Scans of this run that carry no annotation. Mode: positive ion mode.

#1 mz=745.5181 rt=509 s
mz,intensity
89.060,4
133.086,3
177.114,3
184.075,3
309.281,4
337.105,4
365.138,3
731.521,5
732.520,3
741.466,2
742.429,4
743.488,6
743.536,6
745.517,100

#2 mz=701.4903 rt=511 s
mz,intensity
89.063,4
125.002,4
133.086,4
184.076,18
337.105,5
363.146,3
365.141,9
503.304,5
687.504,6
698.445,4
698.489,7
699.404,5
699.511,8
701.489,100

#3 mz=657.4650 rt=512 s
mz,intensity
89.061,6
125.000,5
133.086,5
284.140,4
310.293,3
337.107,4
339.113,3
643.467,4
653.915,5
654.411,3
655.481,6
657.462,100

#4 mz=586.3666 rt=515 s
mz,intensity
323.088,10
367.122,14
401.291,7
411.143,10
445.321,10
455.175,10
471.334,7
489.344,11
515.357,6
533.379,6
559.400,7
577.405,7
583.417,9
586.367,100

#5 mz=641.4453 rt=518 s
mz,intensity
117.092,3
133.087,4
175.135,4
255.158,2
325.203,23
326.204,3
331.217,2
337.110,16
338.112,5
389.253,3
447.300,3
621.426,2
639.445,2
641.445,100

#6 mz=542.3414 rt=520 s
mz,intensity
251.059,13
323.089,12
337.111,12
367.119,30
401.296,11
411.141,12
445.323,22
455.171,15
489.346,15
499.199,11
533.381,19
539.387,17
539.870,10
542.339,100

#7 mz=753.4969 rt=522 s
mz,intensity
133.089,2
184.073,2
279.065,2
323.093,8
357.266,3
367.119,7
383.284,2
401.293,9
445.319,10
446.321,3
481.258,2
733.525,2
751.523,5
753.500,100

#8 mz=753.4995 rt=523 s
mz,intensity
279.063,2
323.089,6
337.110,1
339.257,2
357.264,3
367.119,7
401.292,11
402.295,2
445.319,8
446.324,2
489.345,2
751.454,2
751.542,3
753.498,100

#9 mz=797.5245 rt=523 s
mz,intensity
184.077,10
323.094,5
337.111,2
357.264,3
367.118,7
401.293,7
445.321,9
446.322,2
463.250,2
489.347,4
551.305,2
780.563,2
795.547,3
797.525,100

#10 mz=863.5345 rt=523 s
mz,intensity
85.102,1
89.061,1
99.119,1
125.001,1
133.089,1
177.118,1
229.219,1
273.247,1
459.285,1
859.564,1
859.615,1
860.546,1
861.594,2
863.535,100

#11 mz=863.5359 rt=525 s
mz,intensity
89.061,1
125.000,1
133.088,2
141.166,1
169.028,1
177.113,1
229.221,1
273.249,1
275.096,1
337.114,1
503.312,1
860.534,1
861.587,1
863.535,100

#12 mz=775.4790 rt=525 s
mz,intensity
85.103,1
125.003,1
133.087,2
141.164,3
177.112,1
184.077,3
213.056,1
415.249,1
459.280,2
773.378,1
773.474,1
773.543,2
773.567,2
775.482,100

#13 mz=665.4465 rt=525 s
mz,intensity
279.063,5
325.204,5
337.111,6
357.268,19
358.271,5
365.141,16
366.144,4
401.292,8
402.299,4
463.249,4
663.402,10
663.472,10
663.901,5
665.445,100

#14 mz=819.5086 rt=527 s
mz,intensity
85.102,2
89.061,1
125.000,1
137.110,1
141.166,1
184.076,2
213.057,1
257.082,1
337.111,2
365.138,1
503.304,1
817.532,1
817.584,2
819.506,100

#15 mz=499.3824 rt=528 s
mz,intensity
208.108,3
496.581,2
497.372,12
499.382,100

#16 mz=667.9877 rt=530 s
mz,intensity
117.093,13
157.105,8
175.134,11
325.198,9
357.268,23
365.141,14
389.262,7
401.292,11
447.300,14
505.341,7
563.384,8
621.426,7
665.445,100
666.448,49

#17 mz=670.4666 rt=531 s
mz,intensity
117.093,3
157.107,2
175.137,3
233.178,2
325.204,4
365.144,4
389.253,2
407.211,3
447.302,2
505.340,3
621.428,2
667.452,5
667.516,2
670.466,100

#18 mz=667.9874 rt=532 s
mz,intensity
117.091,10
175.137,9
279.063,8
325.201,13
357.266,19
365.142,11
366.144,5
389.257,8
401.290,8
447.299,9
505.336,6
563.376,5
665.446,100
666.451,44

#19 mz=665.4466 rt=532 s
mz,intensity
115.076,6
117.092,5
175.136,4
279.067,5
313.239,5
325.204,6
357.269,13
365.144,11
389.256,5
401.293,6
437.236,5
505.339,4
663.467,12
665.444,100

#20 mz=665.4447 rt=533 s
mz,intensity
279.060,5
313.237,5
323.091,6
325.198,6
337.109,6
357.266,21
365.142,17
401.294,6
419.220,5
437.226,5
447.293,4
663.405,5
663.461,15
665.444,100

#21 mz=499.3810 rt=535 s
mz,intensity
191.105,3
261.116,2
337.106,1
459.329,18
460.332,4
496.574,2
497.337,1
497.366,3
499.382,100

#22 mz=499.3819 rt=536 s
mz,intensity
459.330,23
460.330,5
496.586,7
497.359,17
499.381,100

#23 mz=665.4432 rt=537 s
mz,intensity
115.076,6
279.063,5
313.243,8
325.204,6
337.108,4
357.264,9
358.274,4
365.141,14
393.207,5
419.220,5
437.235,6
663.403,5
663.471,12
665.444,100

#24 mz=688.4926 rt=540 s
mz,intensity
115.076,37
117.092,100
175.135,89
233.175,36
313.204,29
337.112,48
338.113,29
389.255,71
447.299,81
505.336,52
563.384,44
621.422,50
679.466,34
686.453,51

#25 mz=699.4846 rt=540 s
mz,intensity
117.092,2
175.134,5
184.075,2
311.299,2
331.213,2
337.107,2
371.244,2
389.251,3
447.299,4
505.344,3
563.389,2
621.432,3
679.466,2
699.485,100

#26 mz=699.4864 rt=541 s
mz,intensity
115.076,2
117.092,6
157.105,2
175.136,2
313.206,2
331.213,2
337.109,1
389.251,3
447.298,4
505.339,3
563.380,3
621.426,2
679.468,2
699.486,100

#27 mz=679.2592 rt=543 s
mz,intensity
87.044,2
108.087,3
117.092,3
157.124,2
175.135,3
337.109,50
338.112,11
365.141,100
366.144,20
367.148,3

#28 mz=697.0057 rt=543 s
mz,intensity
117.092,82
157.107,38
157.122,41
175.135,84
186.128,35
233.177,47
313.204,29
389.256,63
447.299,100
505.339,68
563.381,61
621.422,51
679.465,48
694.467,37

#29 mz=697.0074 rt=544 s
mz,intensity
115.077,41
117.091,100
157.107,34
175.136,60
186.124,42
233.179,40
337.108,28
371.244,36
389.257,63
447.301,62
505.336,75
563.380,38
621.424,33
679.466,31

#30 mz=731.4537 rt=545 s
mz,intensity
117.090,2
125.000,2
184.075,16
185.079,2
337.104,3
338.110,2
728.512,4
729.438,2
729.554,4
731.451,100

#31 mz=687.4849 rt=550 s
mz,intensity
87.045,7
97.065,9
115.077,32
117.090,9
175.136,6
185.117,6
337.105,8
387.241,14
445.282,9
684.464,100
684.964,92
685.473,33
685.959,16

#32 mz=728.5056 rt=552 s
mz,intensity
117.092,4
175.136,4
186.126,3
389.256,5
447.295,4
505.342,5
563.383,3
679.469,3
724.975,6
725.501,9
725.843,9
726.178,7
726.512,4
728.506,100

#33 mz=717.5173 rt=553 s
mz,intensity
87.044,22
99.082,25
115.076,22
117.092,100
157.123,22
175.135,58
233.178,51
313.203,26
331.214,27
389.256,74
447.298,76
505.340,49
563.380,41
621.426,53

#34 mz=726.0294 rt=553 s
mz,intensity
115.076,21
117.091,56
157.106,24
175.135,55
186.127,36
233.177,28
389.255,48
447.296,47
505.341,45
563.384,42
621.425,31
679.464,28
723.491,48
724.478,100

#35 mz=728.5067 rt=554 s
mz,intensity
117.093,5
175.135,3
186.125,2
389.254,4
447.298,5
505.338,4
563.383,3
621.426,4
679.467,3
725.501,7
725.840,7
726.176,5
726.511,3
728.506,100

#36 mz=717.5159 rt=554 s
mz,intensity
115.076,33
117.092,100
157.104,25
157.124,29
175.135,77
233.178,46
389.254,78
447.297,76
448.300,23
505.341,61
506.344,24
563.381,52
621.428,43
679.466,40

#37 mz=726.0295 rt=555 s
mz,intensity
117.092,81
157.105,42
175.134,79
186.127,60
233.178,51
313.202,39
389.255,100
447.301,97
505.342,81
563.382,71
621.427,50
679.465,44
723.489,75
724.481,65

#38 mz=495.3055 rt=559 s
mz,intensity
242.286,5
249.068,3
270.320,4
336.808,4
337.101,5
495.307,100

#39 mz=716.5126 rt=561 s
mz,intensity
115.078,14
117.091,14
175.135,8
389.255,13
409.272,12
438.294,9
447.297,11
467.319,9
505.339,12
563.385,8
713.483,100
713.984,65
714.483,33
714.982,15

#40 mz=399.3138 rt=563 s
mz,intensity
95.084,5
115.964,12
133.974,8
151.984,5
379.320,5
397.298,6
399.313,100

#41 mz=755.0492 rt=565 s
mz,intensity
117.092,87
157.103,31
175.134,74
184.074,100
186.126,60
233.177,38
389.255,67
447.299,67
505.338,88
563.379,60
621.424,42
679.465,42
737.505,34
753.495,71

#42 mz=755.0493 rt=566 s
mz,intensity
117.092,100
157.105,46
157.124,44
175.135,79
184.075,75
186.127,76
233.179,61
389.254,83
447.300,88
505.339,96
563.380,78
621.422,67
679.466,52
737.512,44

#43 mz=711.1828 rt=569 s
mz,intensity
108.087,18
115.076,18
117.091,37
157.125,17
175.135,22
233.178,21
262.256,12
337.107,33
365.141,100
366.144,86
367.144,22
563.377,13
708.496,12
709.468,38

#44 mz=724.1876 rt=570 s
mz,intensity
117.092,83
175.133,58
337.108,52
380.247,54
389.255,48
409.272,58
447.295,64
467.315,45
505.339,59
525.353,44
563.382,45
720.492,60
720.994,100
721.493,64

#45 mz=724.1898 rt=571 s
mz,intensity
117.092,44
175.134,33
409.271,59
438.294,37
447.301,38
467.313,56
467.815,36
496.331,55
505.340,43
621.423,36
679.468,54
720.492,43
720.989,100
721.497,72

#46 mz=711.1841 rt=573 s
mz,intensity
87.044,14
99.082,22
108.086,49
115.076,21
117.092,39
137.108,28
157.125,14
175.134,34
233.178,16
337.109,22
365.139,100
366.144,92
367.146,15
709.470,36

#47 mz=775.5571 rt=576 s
mz,intensity
99.082,27
117.092,100
157.123,42
175.134,74
233.177,56
313.197,28
389.254,69
447.296,73
505.339,57
563.378,43
621.421,42
622.427,27
679.470,47
737.512,36

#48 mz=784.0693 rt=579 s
mz,intensity
115.077,38
117.092,100
157.105,39
175.135,73
184.074,49
186.126,55
233.177,57
389.254,69
447.297,79
505.340,79
563.383,77
621.423,64
679.464,53
737.508,50

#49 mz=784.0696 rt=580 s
mz,intensity
117.091,100
157.105,40
157.123,48
175.134,94
184.075,66
186.126,58
233.177,53
389.254,88
447.297,92
505.340,72
563.381,80
621.424,77
679.469,64
737.509,49

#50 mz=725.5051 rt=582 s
mz,intensity
117.092,8
175.135,9
313.201,7
389.255,7
409.771,7
438.291,11
447.294,11
467.310,9
496.334,7
505.338,8
621.419,7
679.464,10
723.490,11
725.504,100

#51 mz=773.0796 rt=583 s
mz,intensity
99.081,16
115.077,42
117.092,56
157.124,21
175.135,36
233.178,21
389.255,43
447.296,40
505.340,33
563.381,37
621.426,31
679.464,24
737.511,25
771.524,100

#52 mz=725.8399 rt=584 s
mz,intensity
175.138,5
389.254,6
409.270,8
438.289,6
447.293,7
467.314,6
496.337,8
505.338,7
525.359,8
563.379,7
621.421,8
679.466,7
723.481,7
725.840,100

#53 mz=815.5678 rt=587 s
mz,intensity
117.091,6
157.106,4
175.136,4
186.127,3
233.177,3
389.255,5
447.298,7
505.339,6
563.381,6
621.424,5
679.467,4
737.509,4
795.550,4
815.569,100

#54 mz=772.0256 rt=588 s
mz,intensity
87.045,8
99.079,7
117.093,7
157.123,4
175.133,4
184.075,11
337.105,6
447.298,5
505.332,4
563.377,7
628.543,5
769.529,6
770.502,6
772.027,100

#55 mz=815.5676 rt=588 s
mz,intensity
117.092,5
157.105,3
175.134,5
186.126,3
233.178,3
389.255,4
447.296,7
505.340,6
563.382,6
621.426,4
679.467,4
737.509,3
795.554,3
815.570,100

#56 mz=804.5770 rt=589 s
mz,intensity
117.091,46
157.125,19
175.134,33
186.126,14
233.177,24
389.253,36
447.298,41
505.340,29
563.381,23
621.424,27
679.466,27
737.510,22
795.553,18
802.896,100

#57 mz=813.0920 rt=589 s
mz,intensity
117.091,91
157.106,50
175.134,85
186.126,77
233.177,53
389.254,58
447.297,93
505.338,100
506.343,32
563.383,95
621.423,77
679.464,65
737.510,56
795.552,46

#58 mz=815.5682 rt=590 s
mz,intensity
117.092,5
157.106,3
175.134,3
186.126,3
233.177,2
389.254,4
447.296,7
505.339,7
563.381,7
621.425,5
679.466,5
737.507,4
795.552,3
815.569,100

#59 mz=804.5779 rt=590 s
mz,intensity
115.076,34
117.091,97
157.124,35
175.135,66
186.125,41
233.176,37
389.256,61
447.297,67
505.338,55
563.380,44
621.420,45
679.464,45
795.547,30
802.897,100

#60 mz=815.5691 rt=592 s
mz,intensity
117.092,4
157.105,3
175.134,4
186.126,4
215.147,2
389.255,5
447.297,5
505.337,5
563.382,5
621.422,5
679.466,4
737.508,4
795.550,2
815.568,100

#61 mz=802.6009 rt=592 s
mz,intensity
115.077,37
117.092,100
157.105,34
157.123,33
175.135,89
233.178,39
389.253,71
447.297,84
505.340,78
563.382,62
621.424,62
679.466,54
737.507,45
795.548,40

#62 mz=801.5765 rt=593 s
mz,intensity
99.081,28
115.076,56
117.092,100
157.123,46
175.134,93
233.176,50
389.254,69
447.296,81
505.339,75
563.379,66
621.423,74
679.467,55
737.505,43
795.549,44

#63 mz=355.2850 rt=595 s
mz,intensity
157.099,4
355.285,100

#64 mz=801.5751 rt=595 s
mz,intensity
115.075,56
117.092,100
157.124,43
175.134,64
186.127,41
233.177,35
389.253,61
447.296,75
505.340,74
563.383,70
621.422,65
679.464,48
737.505,48
795.550,40

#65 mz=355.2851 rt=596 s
mz,intensity
353.264,5
355.285,100

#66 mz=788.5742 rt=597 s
mz,intensity
87.043,44
99.081,32
108.086,63
115.075,46
117.091,94
137.108,43
157.124,37
166.131,39
175.134,100
184.075,37
233.176,51
505.343,23
563.381,22
679.471,20

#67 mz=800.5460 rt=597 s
mz,intensity
99.080,14
117.091,26
175.135,24
389.254,16
409.268,14
438.291,15
447.295,21
496.335,15
505.338,15
525.354,14
563.377,15
621.422,19
795.550,17
800.545,100

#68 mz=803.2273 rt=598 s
mz,intensity
117.092,18
175.135,14
186.125,12
389.254,12
438.291,15
447.296,21
554.375,12
621.419,13
679.465,14
737.509,16
800.545,81
801.048,75
801.549,42
803.228,100

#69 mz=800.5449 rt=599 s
mz,intensity
117.091,25
175.134,22
186.126,20
233.177,18
389.254,23
409.270,24
438.298,22
447.294,22
496.335,28
505.341,22
525.355,22
737.512,22
795.554,19
800.542,100

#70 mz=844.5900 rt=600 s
mz,intensity
117.092,6
157.105,4
175.135,5
186.125,5
233.177,4
389.254,4
447.296,7
505.342,6
563.384,6
621.424,6
679.464,5
737.509,5
795.555,3
844.589,100

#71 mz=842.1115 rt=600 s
mz,intensity
117.091,100
157.104,40
157.123,44
175.134,71
186.125,76
233.176,40
389.253,80
447.296,77
505.338,88
563.379,85
621.423,77
679.464,97
737.505,51
795.554,45

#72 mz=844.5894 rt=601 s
mz,intensity
117.091,6
175.134,5
186.125,4
389.253,5
447.296,7
505.338,7
506.339,2
563.380,6
621.423,8
679.465,5
737.506,4
738.514,2
795.549,4
844.589,100

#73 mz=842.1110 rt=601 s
mz,intensity
99.081,44
117.091,95
157.123,38
175.134,99
186.127,67
233.176,42
389.252,60
447.297,90
505.338,100
563.379,76
621.420,67
679.465,78
737.509,73
795.552,43

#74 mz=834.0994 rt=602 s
mz,intensity
115.076,47
117.092,100
157.123,45
175.135,80
186.126,39
233.177,46
389.252,65
447.295,72
505.339,60
563.381,63
621.424,63
679.464,49
737.506,45
795.548,37

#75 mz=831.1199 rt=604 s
mz,intensity
99.080,37
115.076,40
117.091,100
157.123,46
175.134,100
233.177,44
389.254,69
447.296,79
505.338,76
563.381,69
621.421,64
679.463,54
737.507,48
795.552,43

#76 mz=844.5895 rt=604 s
mz,intensity
117.092,5
157.105,3
175.134,4
186.126,4
233.177,3
389.252,5
447.296,6
505.339,6
563.381,6
621.422,7
679.466,5
737.507,5
795.549,3
844.588,100

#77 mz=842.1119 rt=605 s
mz,intensity
117.091,79
157.105,44
157.123,41
175.134,69
186.125,61
233.177,54
389.254,71
447.296,100
505.338,88
563.382,84
621.422,81
679.464,71
737.505,62
795.548,43

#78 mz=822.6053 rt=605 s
mz,intensity
87.044,38
99.081,30
108.087,78
115.076,50
117.091,100
137.108,43
157.124,40
166.129,16
175.134,91
233.177,50
291.220,12
309.229,12
367.272,17
425.317,10

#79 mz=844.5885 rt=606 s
mz,intensity
117.092,6
157.105,3
157.123,3
175.135,3
186.126,4
389.253,5
447.296,6
505.338,5
563.380,5
621.421,6
679.464,5
737.507,4
795.550,3
844.589,100

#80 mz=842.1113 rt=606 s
mz,intensity
117.091,90
157.105,40
157.124,54
175.134,81
186.126,52
233.176,52
389.254,65
447.296,100
505.338,99
563.380,89
621.421,90
679.467,95
737.506,64
795.547,55

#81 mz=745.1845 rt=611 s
mz,intensity
117.091,10
175.133,7
380.250,6
409.272,9
438.292,9
447.297,10
467.312,8
496.338,10
496.839,8
505.341,7
525.855,7
621.422,10
679.465,7
745.186,100

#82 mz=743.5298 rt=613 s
mz,intensity
117.092,100
175.134,99
233.176,48
380.253,50
409.271,89
438.291,79
447.297,81
467.313,85
467.814,51
496.333,59
505.341,61
621.421,74
679.464,57
737.508,69

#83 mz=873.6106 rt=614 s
mz,intensity
117.092,7
157.105,4
157.123,4
175.134,5
186.126,5
389.253,5
447.296,6
505.337,7
563.380,7
621.422,8
679.463,6
737.506,6
795.546,6
873.610,100

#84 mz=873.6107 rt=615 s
mz,intensity
117.092,7
157.106,5
157.123,4
175.133,5
186.125,4
389.255,6
447.296,8
505.339,7
563.379,7
621.422,7
679.463,6
737.508,6
795.548,5
873.611,100

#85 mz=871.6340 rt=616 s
mz,intensity
115.076,43
117.091,70
175.134,78
186.126,71
233.176,52
389.255,59
447.296,100
505.338,63
563.382,83
621.424,74
679.465,78
737.506,72
795.550,53
853.588,43

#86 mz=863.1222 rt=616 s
mz,intensity
115.076,48
117.092,100
157.123,62
175.134,83
186.125,36
233.178,61
389.254,59
447.294,66
505.338,62
563.381,54
621.423,52
679.464,52
737.502,39
795.548,41

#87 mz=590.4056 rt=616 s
mz,intensity
155.080,3
174.074,3
175.069,3
203.094,5
247.051,3
249.065,5
313.202,3
365.145,3
389.250,5
438.293,2
447.296,5
505.334,6
563.381,4
590.405,100

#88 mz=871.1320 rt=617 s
mz,intensity
117.091,100
157.106,52
157.123,44
175.134,89
186.126,75
233.177,54
389.253,69
447.297,90
505.338,79
563.381,95
621.425,84
679.465,78
737.506,61
795.547,47

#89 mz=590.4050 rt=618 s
mz,intensity
117.090,4
174.074,9
203.096,4
232.116,4
233.115,3
249.064,7
313.201,3
351.226,3
365.154,4
389.256,6
447.294,8
505.338,5
563.382,6
590.405,100

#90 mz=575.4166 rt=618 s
mz,intensity
87.044,23
99.081,23
108.086,46
115.076,21
117.092,32
137.108,24
157.125,26
175.134,31
233.176,18
337.107,27
389.252,20
447.298,31
505.335,30
575.417,100

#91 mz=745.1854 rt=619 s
mz,intensity
117.091,10
380.251,9
389.251,9
409.270,14
438.291,12
447.295,9
467.312,11
496.334,7
505.337,9
525.355,10
563.383,7
679.463,8
737.507,10
745.186,100

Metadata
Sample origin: Homo sapiens
Mass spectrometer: maXis
Preparation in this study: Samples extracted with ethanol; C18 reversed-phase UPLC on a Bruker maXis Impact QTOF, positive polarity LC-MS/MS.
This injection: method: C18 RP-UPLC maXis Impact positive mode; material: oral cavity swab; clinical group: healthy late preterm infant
